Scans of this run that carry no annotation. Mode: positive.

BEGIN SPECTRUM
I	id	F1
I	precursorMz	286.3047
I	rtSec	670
        Mass        Abund
-------------------------
     127.003           71
     159.023           55
     184.934           57
     222.057           57
     261.962          100
     274.989           57
     281.965           57
END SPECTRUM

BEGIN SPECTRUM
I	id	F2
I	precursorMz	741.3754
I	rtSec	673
        Mass        Abund
-------------------------
     467.254           50
     469.254           38
     485.269           47
     487.265           50
     613.427           26
     685.514           31
     723.551           98
     724.557           30
     725.551          100
     726.557           53
END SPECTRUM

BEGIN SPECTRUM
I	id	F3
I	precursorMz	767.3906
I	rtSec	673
        Mass        Abund
-------------------------
     227.008           51
     309.239           50
     310.242           68
     497.265           50
     499.261           55
     511.285           72
     513.288          100
     514.298           42
     612.439           45
     765.683           45
END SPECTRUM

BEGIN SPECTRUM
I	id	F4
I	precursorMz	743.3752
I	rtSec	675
        Mass        Abund
-------------------------
     467.140           21
     469.136           19
     485.147           15
     487.150           16
     613.294           10
     685.345           11
     723.378           24
     724.388           17
     725.382           32
     741.390          100
END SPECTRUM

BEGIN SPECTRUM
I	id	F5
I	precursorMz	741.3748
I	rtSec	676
        Mass        Abund
-------------------------
     449.245           30
     467.249           61
     485.265           40
     686.494           38
     705.536           43
     723.554          100
     724.559           37
     725.555           98
     739.555           81
     739.758           38
END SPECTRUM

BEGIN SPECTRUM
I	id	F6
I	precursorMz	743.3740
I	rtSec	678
        Mass        Abund
-------------------------
     381.286           18
     467.362           29
     469.367           35
     485.388           19
     487.387           26
     685.682           33
     723.738           25
     724.738           17
     725.727           31
     741.748          100
END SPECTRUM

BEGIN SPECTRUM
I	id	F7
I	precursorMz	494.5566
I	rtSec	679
        Mass        Abund
-------------------------
     227.063          100
     457.560           57
     492.792           91
END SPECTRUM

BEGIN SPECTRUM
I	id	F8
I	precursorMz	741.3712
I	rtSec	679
        Mass        Abund
-------------------------
     265.195           48
     355.218           52
     469.364           82
     613.589           53
     639.661           50
     683.705           56
     723.732           61
     724.721           59
     725.731           88
     739.731          100
END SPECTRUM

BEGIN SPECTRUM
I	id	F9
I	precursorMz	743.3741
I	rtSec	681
        Mass        Abund
-------------------------
     227.061           17
     451.352           16
     469.361           19
     487.397           25
     494.807           20
     613.585           21
     723.745           19
     724.734           17
     725.725           32
     741.750          100
END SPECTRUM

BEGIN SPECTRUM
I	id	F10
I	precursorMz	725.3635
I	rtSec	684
        Mass        Abund
-------------------------
     303.199           11
     321.020           15
     421.089           14
     448.124           10
     637.643           13
     685.766          100
     686.773           63
     687.773           15
     722.826           11
     723.729           43
END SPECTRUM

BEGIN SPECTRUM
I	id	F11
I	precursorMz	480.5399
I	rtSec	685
        Mass        Abund
-------------------------
     156.996           28
     173.103           38
     227.068           45
     243.045           25
     244.058           28
     290.317           35
     298.319           25
     349.158           26
     439.531          100
     440.533           35
END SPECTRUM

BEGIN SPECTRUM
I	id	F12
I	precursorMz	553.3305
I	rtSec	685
        Mass        Abund
-------------------------
     134.161            8
     184.975            8
     263.245            8
     285.045           11
     441.424           16
     497.519          100
     498.523           41
     499.515            9
     515.547            7
     550.755            8
END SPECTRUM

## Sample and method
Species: Cyanobacteria
Mass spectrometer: maXis
Preparation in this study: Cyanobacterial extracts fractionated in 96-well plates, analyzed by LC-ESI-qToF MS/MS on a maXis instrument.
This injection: method: LC-ESI-qToF MS/MS, maXis
Project: Cyanobacteria
